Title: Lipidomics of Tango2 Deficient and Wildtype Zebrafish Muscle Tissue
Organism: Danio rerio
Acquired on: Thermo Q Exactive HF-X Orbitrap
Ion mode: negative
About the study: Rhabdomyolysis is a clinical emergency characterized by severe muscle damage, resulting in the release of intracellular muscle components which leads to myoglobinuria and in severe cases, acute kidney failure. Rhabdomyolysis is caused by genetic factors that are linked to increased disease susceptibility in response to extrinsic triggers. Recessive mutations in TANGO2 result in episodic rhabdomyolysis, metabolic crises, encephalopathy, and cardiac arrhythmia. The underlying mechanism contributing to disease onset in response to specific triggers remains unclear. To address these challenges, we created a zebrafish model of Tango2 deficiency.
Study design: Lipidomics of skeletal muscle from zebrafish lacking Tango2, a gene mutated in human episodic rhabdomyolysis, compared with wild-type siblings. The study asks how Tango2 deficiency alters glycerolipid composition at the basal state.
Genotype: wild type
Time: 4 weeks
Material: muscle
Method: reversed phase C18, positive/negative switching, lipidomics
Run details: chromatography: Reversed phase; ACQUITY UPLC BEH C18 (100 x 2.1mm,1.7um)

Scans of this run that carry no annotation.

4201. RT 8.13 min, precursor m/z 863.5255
# major
60.9337, 202.0776, 213.0151, 228.0398, 347.8259, 519.2938, 815.9480

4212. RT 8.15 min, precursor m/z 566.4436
# minor
55.0178, 60.0097, 60.9427, 389.3996, 450.7717, 508.4809
# major
99.0078

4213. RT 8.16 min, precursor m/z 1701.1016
# minor
157.6870, 173.0133, 275.4112, 434.6100, 701.8881
# moderate
278.2188, 283.2419, 327.2322, 424.3320, 702.0051, 812.5284, 813.5356
# major
277.2178

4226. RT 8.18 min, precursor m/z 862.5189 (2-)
# major
122.3752, 145.5512, 299.0117, 301.6563, 435.0165, 677.1456, 702.0729, 1118.0398

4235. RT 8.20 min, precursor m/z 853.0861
# moderate
60.9355, 78.9586, 152.9956, 213.0150, 277.2170
# major
853.0894

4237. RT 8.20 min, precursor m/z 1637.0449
# minor
1396.7161
# moderate
137.6817, 140.0114, 196.0385, 204.5983, 257.2270, 283.2414, 302.2195, 328.2340, 498.2621, 808.5056
# major
215.0085, 301.2177, 327.2335

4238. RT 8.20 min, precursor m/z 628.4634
# minor
60.9351, 79.9559, 214.9857, 215.0119
# moderate
628.4633
# major
362.2379

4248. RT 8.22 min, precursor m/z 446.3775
# minor
177.0917, 218.9689, 218.9955, 428.3665
# moderate
163.0760
# major
446.3773

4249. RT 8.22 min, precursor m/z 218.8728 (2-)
# moderate
51.0522, 53.9101, 58.7409, 132.9900, 154.9920, 175.0368, 199.0178
# major
60.9421, 170.9869, 174.9893, 178.9920, 190.9926, 198.9816, 199.0003

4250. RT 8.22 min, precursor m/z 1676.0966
# minor
250.4752, 283.2409, 301.7162, 676.7328
# moderate
327.2346, 712.1911, 788.5317, 812.5324
# major
277.2180, 303.2328

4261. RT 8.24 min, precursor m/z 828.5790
# minor
60.9352, 78.9581, 140.0112, 152.9952, 196.0387, 277.2200, 480.3127, 668.1617, 702.3610, 828.5809
# moderate
365.2708
# major
283.2649, 347.2597

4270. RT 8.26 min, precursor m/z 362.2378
# minor
78.9847, 79.9564, 80.9641, 121.9907
# major
362.2379

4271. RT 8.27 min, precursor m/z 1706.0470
# moderate
283.2446, 301.7041, 481.2441, 701.8054, 791.4745, 803.4384
# major
152.9953, 327.2328, 463.2318

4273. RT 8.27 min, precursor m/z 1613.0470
# moderate
112.6062, 168.5692, 193.8565, 196.0366, 196.3348, 196.5765, 682.6130
# major
140.0108, 218.9629, 218.9880, 283.2422, 301.2155, 327.2317

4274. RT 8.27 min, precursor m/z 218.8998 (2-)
# moderate
60.5828, 60.5860, 132.9900, 135.0245, 154.9916, 169.3704, 171.0049, 175.0369, 190.9925, 198.9818
# major
170.9871, 174.9892, 178.9923, 198.9994

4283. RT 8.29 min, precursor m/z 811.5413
# moderate
78.9579, 215.1434, 263.2014, 264.2054, 266.2215, 278.2200, 279.2325, 283.2430, 302.2197, 303.2269
# major
215.1698, 265.2173, 277.2176, 327.2331

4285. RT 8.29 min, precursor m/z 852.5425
# minor
94.0389, 127.0367, 213.0138, 434.0233, 721.7280, 814.6550
# moderate
60.9337, 60.9367, 78.9582, 152.9956, 301.2169, 702.6581
# major
277.2178, 307.2279

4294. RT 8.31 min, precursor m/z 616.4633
# minor
60.9370, 74.9222, 79.9563, 219.9964, 544.5047
# moderate
616.4623
# major
350.2375

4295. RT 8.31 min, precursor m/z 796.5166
# moderate
59.0129, 60.9322, 78.9580, 112.9400, 139.8959, 146.1127, 168.0434, 243.8177, 253.2173, 257.2298, 281.2492, 294.3253
# major
227.2019, 301.2188

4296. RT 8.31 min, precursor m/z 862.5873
# major
60.9337, 60.9374, 188.7998, 213.0149, 341.3995, 469.0216, 544.8094, 703.3491

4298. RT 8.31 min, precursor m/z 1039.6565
# minor
506.1638
# moderate
75.0079, 89.0234, 110.0236, 113.0235, 116.0348, 142.0503, 154.0507, 158.0456, 704.5065, 1039.6598
# major
74.0237, 87.0077, 306.0839

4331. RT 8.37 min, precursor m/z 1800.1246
# minor
168.0425, 170.1194, 224.0682, 229.1954, 249.1844, 371.0449, 862.7126, 1589.2056, 1667.0819
# moderate
216.6456, 552.3101, 862.5408
# major
283.2440, 327.2336

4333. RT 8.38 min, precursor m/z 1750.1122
# minor
164.8407
# moderate
127.6396, 137.7638, 168.0418, 224.0680, 327.1930, 502.2856, 552.3080, 701.9944, 812.5264, 862.5420
# major
277.2180, 283.2432, 327.2328

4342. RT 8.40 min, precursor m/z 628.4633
# minor
60.9346, 60.9377, 79.9564, 80.9643, 308.8827
# moderate
628.4635
# major
362.2379

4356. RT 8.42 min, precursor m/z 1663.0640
# minor
229.1953, 284.2459, 301.2142, 552.3041
# moderate
140.0118, 196.0385, 278.2200, 283.2425, 328.2358, 474.2637, 784.5018, 785.5044
# major
277.2177, 327.2334

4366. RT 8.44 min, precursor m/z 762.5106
# minor
226.2542, 301.7099, 478.2970
# moderate
60.9361, 78.9579, 168.0429, 224.0706, 257.2286, 275.2012, 279.2341, 702.4842
# major
253.2177, 277.2175, 301.2174

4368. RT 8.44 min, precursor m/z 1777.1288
# moderate
168.0428, 284.2447, 301.7109, 304.2350, 328.2347, 528.3102, 552.3148, 702.2420, 838.5492, 839.5498, 862.5440
# major
283.2435, 303.2334, 327.2340

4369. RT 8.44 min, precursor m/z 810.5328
# moderate
60.9341, 60.9371, 78.9579, 224.0700, 263.2034, 347.2591, 469.7742, 643.2908, 701.9177
# major
265.2173, 267.2336, 275.2016, 277.2178, 365.2733

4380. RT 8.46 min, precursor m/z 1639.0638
# minor
215.0277
# moderate
140.0115, 196.0378, 278.2186, 284.2445, 301.7105, 328.2339, 474.2607, 784.4979, 785.4996
# major
215.0026, 277.2177, 283.2438, 327.2330

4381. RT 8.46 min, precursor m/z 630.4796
# minor
60.9366, 79.9568, 80.0551, 80.9642, 84.0446, 114.0172, 222.2551, 345.2118, 350.2205, 363.2385
# moderate
364.2357, 404.2480
# major
362.2375, 630.4781
